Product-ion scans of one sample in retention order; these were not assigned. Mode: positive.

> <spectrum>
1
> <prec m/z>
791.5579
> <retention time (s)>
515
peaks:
605.5474(999)
606.5538(898)
184.0717(378)
352.2849(311)
450.2112(245)
607.5458(210)
341.3021(194)
354.3040(173)
508.3736(161)
121.1079(157)
283.1369(157)
335.0151(157)
618.1760(157)
704.9628(157)
END

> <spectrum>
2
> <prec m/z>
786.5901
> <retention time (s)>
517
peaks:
184.0722(999)
605.5441(515)
341.3064(160)
603.5173(145)
425.2962(117)
456.0236(106)
604.5251(106)
339.2922(101)
429.1630(95)
450.7350(94)
329.0893(93)
711.2757(90)
736.3926(90)
362.9194(89)
END

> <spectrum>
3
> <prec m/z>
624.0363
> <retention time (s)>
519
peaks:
622.0300(999)
540.0074(140)
477.9901(51)
558.0143(44)
END

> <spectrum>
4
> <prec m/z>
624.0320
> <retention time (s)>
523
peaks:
622.0292(999)
540.0051(115)
558.0162(53)
477.9887(51)
END

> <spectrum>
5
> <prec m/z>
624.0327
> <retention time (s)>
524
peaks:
622.0297(999)
540.0051(141)
477.9886(53)
558.0169(48)
END

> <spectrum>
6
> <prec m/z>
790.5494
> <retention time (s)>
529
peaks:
605.5473(999)
184.0723(685)
606.5539(356)
604.5552(149)
603.5300(128)
265.2525(102)
718.8809(99)
267.2644(98)
268.1700(95)
352.9081(92)
507.8668(91)
502.4320(83)
264.0857(82)
109.1026(81)
END

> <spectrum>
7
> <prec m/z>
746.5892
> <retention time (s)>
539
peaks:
184.0732(999)
185.0774(194)
606.5459(177)
160.9987(157)
746.5997(133)
577.5194(121)
397.8801(118)
597.9424(113)
258.1010(110)
572.7656(110)
557.9730(108)
599.0688(105)
605.5524(105)
385.0202(103)
END

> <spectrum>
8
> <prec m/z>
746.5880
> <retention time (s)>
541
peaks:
184.0735(999)
605.5474(260)
185.0757(250)
622.0353(176)
394.1968(157)
447.9085(155)
651.4235(145)
571.2807(139)
606.5507(139)
721.0169(137)
374.2097(133)
237.1599(131)
451.3141(131)
183.1549(129)
END

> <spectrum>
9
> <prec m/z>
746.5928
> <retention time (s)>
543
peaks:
184.0735(999)
606.5575(255)
605.5528(215)
709.2953(143)
577.5154(133)
515.7010(122)
415.0974(120)
607.5571(120)
421.3286(118)
581.4436(113)
604.5455(113)
610.3237(113)
489.8514(110)
678.4786(110)
END

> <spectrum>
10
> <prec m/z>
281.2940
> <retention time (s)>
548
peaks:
281.2928(999)
136.9285(191)
179.9904(148)
176.9700(136)
190.9667(115)
174.9062(109)
95.0850(106)
77.9301(103)
173.9620(103)
189.1093(102)
206.2070(97)
214.9254(96)
150.0670(94)
220.9779(93)
END

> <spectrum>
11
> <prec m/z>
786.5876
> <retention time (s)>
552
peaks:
184.0723(999)
605.5494(512)
603.5279(271)
185.0768(167)
604.5275(140)
111.1145(103)
622.0259(87)
354.2949(84)
337.2666(78)
545.1248(78)
136.0708(74)
247.0128(74)
599.7546(74)
502.7712(73)
END

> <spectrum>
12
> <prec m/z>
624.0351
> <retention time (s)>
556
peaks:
622.0298(999)
540.0047(125)
477.9912(61)
558.0160(49)
END

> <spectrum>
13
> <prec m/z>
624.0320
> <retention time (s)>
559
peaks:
622.0287(999)
540.0048(129)
558.0154(50)
477.9898(46)
END

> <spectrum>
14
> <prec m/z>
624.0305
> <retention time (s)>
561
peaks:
622.0285(999)
540.0048(144)
477.9876(58)
END

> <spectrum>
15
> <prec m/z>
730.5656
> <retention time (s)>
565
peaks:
184.0712(999)
367.3204(255)
340.3010(142)
364.2629(121)
339.2877(112)
244.0875(103)
307.3122(97)
477.7911(97)
390.8099(96)
643.4326(96)
460.2452(93)
341.3027(92)
449.4557(90)
166.0633(89)
END

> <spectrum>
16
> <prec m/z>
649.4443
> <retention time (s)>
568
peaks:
649.4418(999)
496.2726(175)
471.2621(171)
567.1926(163)
298.9305(161)
505.2823(161)
416.3147(156)
534.6968(156)
282.2932(154)
558.7694(151)
562.1936(151)
492.9264(149)
538.9160(149)
550.0381(149)
END

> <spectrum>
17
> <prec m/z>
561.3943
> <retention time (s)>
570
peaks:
561.3947(999)
285.9908(103)
388.0880(100)
203.0010(99)
401.9317(96)
546.2030(93)
258.0115(92)
422.0721(92)
485.2632(91)
261.1507(89)
390.2041(89)
199.9506(86)
389.3514(86)
330.8643(85)
END

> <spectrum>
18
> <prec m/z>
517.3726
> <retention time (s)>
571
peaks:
517.3688(999)
263.9466(166)
367.8461(129)
334.4070(122)
274.9060(119)
160.9280(116)
312.0648(116)
321.2166(114)
357.9055(109)
164.9903(105)
358.9606(105)
184.0691(102)
368.6632(102)
414.1326(100)
END

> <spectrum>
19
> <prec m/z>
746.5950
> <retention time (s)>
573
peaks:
184.0725(999)
746.5965(111)
185.0748(105)
605.5508(87)
606.5563(82)
540.9134(81)
576.2479(81)
603.6695(74)
308.2863(72)
199.1472(69)
492.8510(68)
348.8481(67)
496.8310(66)
722.4121(66)
END

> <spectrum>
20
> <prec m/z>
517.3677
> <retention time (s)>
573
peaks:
517.3665(999)
261.2150(129)
496.8088(127)
426.8202(120)
174.9951(115)
432.2649(113)
192.8884(111)
278.9665(111)
413.2137(111)
172.0457(109)
228.9356(106)
144.9787(104)
259.9460(104)
389.0059(104)
END

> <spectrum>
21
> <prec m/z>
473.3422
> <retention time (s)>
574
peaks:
473.3441(999)
369.7799(106)
268.2678(93)
260.8934(90)
230.9153(84)
262.9742(82)
308.8211(82)
351.0895(82)
161.9675(81)
282.2838(81)
329.2012(81)
336.9193(81)
304.8017(80)
307.8566(80)
END

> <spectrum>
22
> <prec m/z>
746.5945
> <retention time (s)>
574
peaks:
184.0735(999)
605.5532(345)
185.0738(173)
125.0046(133)
606.5480(125)
603.5340(102)
598.4146(84)
465.0180(83)
584.7881(75)
610.3676(74)
368.8734(73)
194.9948(72)
366.1530(71)
422.4975(71)
END

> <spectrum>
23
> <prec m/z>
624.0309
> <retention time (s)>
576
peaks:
622.0284(999)
540.0054(129)
477.9872(55)
558.0160(43)
END

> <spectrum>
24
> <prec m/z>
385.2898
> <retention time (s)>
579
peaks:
385.2898(999)
339.2194(298)
321.2066(199)
340.2202(177)
217.0723(139)
300.3601(134)
204.9628(132)
269.9884(130)
170.1713(124)
297.6757(124)
274.0984(123)
162.9566(121)
220.9453(121)
287.1532(121)
END

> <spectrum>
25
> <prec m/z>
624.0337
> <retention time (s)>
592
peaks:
622.0291(999)
540.0063(148)
477.9874(46)
558.0179(45)
393.9665(42)
475.9939(42)
END

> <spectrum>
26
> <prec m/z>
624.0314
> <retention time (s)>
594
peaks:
622.0290(999)
540.0054(124)
END

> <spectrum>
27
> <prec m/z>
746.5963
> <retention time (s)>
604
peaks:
184.0727(999)
605.5529(179)
185.0760(112)
603.5402(81)
606.5370(76)
746.5969(59)
265.2509(54)
125.0000(50)
577.5178(47)
607.5682(47)
633.1902(45)
454.1980(43)
382.0309(41)
631.1586(41)
END

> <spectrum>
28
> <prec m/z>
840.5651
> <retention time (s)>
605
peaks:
184.0731(999)
655.5665(614)
656.5701(232)
578.5126(191)
657.5753(182)
341.2987(173)
838.6216(157)
173.1256(152)
622.1510(133)
653.5360(131)
344.9968(127)
838.6601(127)
243.1587(125)
652.5444(125)
END

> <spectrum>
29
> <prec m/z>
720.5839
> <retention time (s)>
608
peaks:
184.0733(999)
185.0756(125)
623.1293(99)
433.6855(77)
577.5131(74)
364.1452(73)
381.0901(71)
550.5235(71)
418.1196(70)
304.9305(69)
570.8575(69)
283.2980(68)
405.3586(67)
518.5657(67)
END

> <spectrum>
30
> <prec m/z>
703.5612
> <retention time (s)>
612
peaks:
184.0727(999)
644.0061(138)
339.2894(131)
364.2462(121)
313.2757(118)
396.0205(112)
478.3176(108)
270.9802(99)
532.1914(99)
588.3552(98)
509.3164(96)
623.8896(96)
588.2635(93)
563.5403(92)
END

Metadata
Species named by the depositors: Mus musculus
MS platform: maXis
Preparation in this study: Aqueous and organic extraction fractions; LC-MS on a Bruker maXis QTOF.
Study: Mouse dataset
Tags: Mouse
